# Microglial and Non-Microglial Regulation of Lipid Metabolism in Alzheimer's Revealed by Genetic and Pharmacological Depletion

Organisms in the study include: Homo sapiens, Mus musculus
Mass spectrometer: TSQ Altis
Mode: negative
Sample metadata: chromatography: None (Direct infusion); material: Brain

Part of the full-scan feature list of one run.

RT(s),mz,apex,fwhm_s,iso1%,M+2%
6,949.4,1.6e4,6,-,-
6,648.0,1.5e4,5,-,-
6,967.6,5.8e4,5,-,-
6,970.6,5.5e4,7,56,-
6,716.5,5.4e4,6,-,-
6,803.3,3.3e4,6,-,-
6,862.0,3.0e4,6,-,-
6,930.5,2.6e4,8,-,-
6,952.0,2.5e4,4,-,-
7,748.5,1.1e5,4,-,-
7,749.4,1.0e5,4,-,-
7,698.7,7.9e4,4,-,-
7,713.3,7.3e4,2,-,-
7,913.3,7.2e4,4,-,-
7,714.3,6.4e4,7,-,-
7,705.0,4.7e4,4,65,-
7,957.5,4.3e4,6,-,-
7,943.1,4.2e4,5,85,-
7,610.0,3.8e4,5,-,-
7,941.4,3.5e4,7,-,-
7,733.2,2.6e4,5,-,-
8,992.5,6.3e4,3,48,-
8,993.9,4.3e4,10,-,-
8,990.0,4.0e4,5,-,-
8,980.0,3.7e4,9,-,-
9,778.5,1.2e5,4,-,-
9,968.5,8.6e4,5,-,-
9,793.4,8.4e4,8,-,-
9,838.1,6.3e4,5,-,-
9,676.7,5.2e4,6,-,-
9,908.0,4.9e4,7,-,-
9,923.2,3.6e4,14,-,-
9,940.9,3.5e4,8,-,-
10,928.2,8.9e4,4,-,-
10,783.8,8.6e4,6,-,-
10,616.0,8.3e4,3,-,-
10,728.0,6.7e4,6,-,-
10,826.2,6.6e4,6,-,-
10,625.7,6.5e4,26,-,-
10,946.3,6.3e4,4,-,-
10,729.8,6.0e4,13,-,-
10,785.4,5.4e4,5,-,-
10,666.4,4.1e4,7,-,-
10,789.6,9.0e4,8,-,-
10,786.4,8.7e4,4,-,-
10,788.2,8.1e4,5,-,-
10,786.9,4.8e4,6,-,-
10,851.8,4.1e4,5,-,-
10,805.1,3.6e4,6,-,-
10,672.2,3.0e4,5,-,-
10,737.9,2.7e4,5,-,-
11,843.0,8.3e4,12,-,-
11,844.1,7.7e4,10,-,-
11,832.9,6.8e4,8,-,-
11,669.4,5.2e4,5,-,-
11,757.1,3.7e4,6,-,-
12,897.5,7.0e4,2,84,-
12,601.2,5.9e4,5,-,-
12,773.9,5.0e4,7,-,-
13,721.4,1.1e5,10,-,-
13,698.3,4.6e4,6,-,-
13,745.8,3.5e4,7,-,-
13,743.5,3.3e4,7,-,-
14,847.2,9.7e4,7,-,-
14,684.8,9.0e4,4,-,-
14,614.0,8.0e4,6,-,-
14,685.7,7.6e4,14,-,-
14,641.2,7.4e4,10,-,-
14,944.3,7.4e4,11,-,-
14,651.1,7.3e4,6,-,-
14,958.6,7.2e4,4,-,-
14,641.9,6.9e4,6,-,-
14,969.5,6.8e4,4,-,-
14,714.8,6.1e4,3,-,-
14,949.7,6.0e4,6,77,-
14,952.5,5.8e4,4,-,-
14,676.0,5.4e4,11,-,-
14,859.4,5.2e4,11,-,-
14,617.5,5.2e4,7,-,-
14,911.4,1.7e4,4,-,-
14,658.5,1.2e5,9,-,-
14,849.6,9.4e4,10,-,-
14,614.9,9.2e4,14,-,-
14,649.0,7.2e4,10,-,-
14,883.2,7.2e4,19,-,-
14,610.8,6.9e4,6,-,-
14,699.2,6.4e4,6,-,-
14,662.5,6.3e4,2,-,-
14,646.7,6.2e4,12,-,-
14,748.9,5.9e4,8,-,-
14,621.8,5.9e4,7,-,-
14,815.0,5.8e4,5,-,-
14,943.3,5.8e4,3,-,-
14,663.4,5.6e4,4,-,-
14,887.9,5.5e4,10,-,-
14,944.9,5.1e4,13,-,-
14,915.1,5.0e4,5,-,-
14,827.5,4.4e4,10,-,-
14,961.1,4.0e4,18,-,-
14,875.2,3.5e4,5,-,-
14,968.2,3.4e4,10,-,-
14,966.1,3.3e4,6,-,-
15,771.8,9.1e4,6,-,-
15,690.3,9.0e4,8,-,-
15,811.5,8.6e4,6,-,-
15,880.2,8.5e4,13,-,-
15,715.4,8.2e4,4,-,-
15,801.7,8.2e4,2,-,-
15,855.3,8.1e4,7,-,-
15,866.7,7.5e4,6,-,-
15,680.9,7.4e4,19,-,-
15,637.3,7.2e4,6,-,-
15,804.3,6.8e4,5,-,-
15,622.4,6.0e4,3,-,-
15,813.5,5.8e4,4,-,-
15,756.0,5.7e4,6,-,-
15,605.8,5.7e4,17,-,-
15,876.1,5.2e4,11,-,-
15,954.0,5.2e4,8,-,-
15,707.7,4.8e4,6,-,-
15,989.9,4.7e4,14,-,-
15,969.9,3.6e4,10,-,-
16,841.5,1.2e5,13,-,-
16,809.9,1.1e5,3,-,-
16,742.9,9.8e4,10,-,-
16,724.3,9.0e4,12,-,-
16,680.3,8.7e4,16,64,-
16,668.9,8.2e4,22,-,-
16,734.7,8.1e4,4,-,-
16,713.4,7.8e4,6,-,-
16,702.6,7.8e4,9,-,-
16,670.2,7.7e4,14,-,-
16,863.3,7.6e4,10,-,-
16,632.7,7.4e4,6,49,-
16,852.9,7.2e4,7,-,-
16,786.0,7.1e4,10,-,-
16,877.6,7.1e4,6,-,-
16,799.1,7.1e4,6,-,-
16,634.8,7.1e4,6,-,-
16,612.2,7.0e4,7,-,-
16,666.6,6.9e4,7,-,-
16,640.5,6.9e4,16,-,-
16,623.9,6.8e4,19,-,-
16,800.4,6.7e4,17,-,-
16,675.0,6.6e4,23,-,-
16,962.3,6.5e4,10,-,-
16,706.9,6.4e4,18,-,-
16,872.5,6.3e4,12,-,-
16,619.1,6.3e4,6,-,-
16,986.7,6.0e4,6,-,-
16,698.6,5.9e4,5,-,-
16,941.7,5.8e4,9,-,-
16,868.5,5.8e4,8,-,-
16,906.0,5.7e4,9,-,-
16,996.4,5.6e4,13,-,-
16,619.7,5.6e4,5,-,-
16,984.7,5.0e4,7,-,-
16,980.5,4.3e4,10,97,-
16,621.4,3.8e4,8,-,-
17,728.4,1.3e5,7,-,-
17,722.5,1.2e5,15,-,-
17,700.6,1.1e5,6,-,-
17,765.4,1.0e5,13,-,-
17,718.8,1.0e5,3,-,-
17,659.0,1.0e5,7,-,-
17,730.6,9.6e4,10,-,-
17,806.2,9.2e4,5,-,-
17,746.2,9.1e4,4,-,-
17,754.1,9.0e4,14,-,-
17,777.3,8.3e4,14,-,-
17,608.2,7.9e4,10,-,-
17,814.7,7.8e4,10,-,-
17,673.6,7.7e4,13,-,-
17,915.6,7.2e4,11,-,-
17,865.6,7.0e4,11,-,-
17,609.0,6.9e4,6,-,-
17,922.1,6.8e4,14,-,-
17,605.3,6.3e4,6,-,-
17,609.9,6.3e4,9,-,-
17,938.4,6.3e4,6,-,-
17,631.2,5.9e4,5,-,-
17,648.0,5.9e4,10,-,-
17,908.5,5.8e4,13,-,-
17,860.9,5.5e4,11,-,-
17,635.6,5.1e4,3,-,-
17,912.1,5.0e4,7,-,-
17,639.8,5.0e4,15,-,-
17,911.0,4.9e4,6,-,-
17,985.2,4.8e4,6,-,-
17,692.4,4.6e4,6,-,-
17,992.3,4.5e4,6,-,-
18,851.9,6.6e4,6,-,-
18,671.2,6.6e4,7,-,-
18,881.5,6.3e4,6,-,-
18,942.9,6.3e4,10,-,-
18,634.0,6.2e4,10,-,-
18,912.4,6.0e4,10,-,-
18,948.0,5.6e4,8,-,-
18,638.1,5.5e4,17,-,-
18,959.5,5.1e4,26,-,-
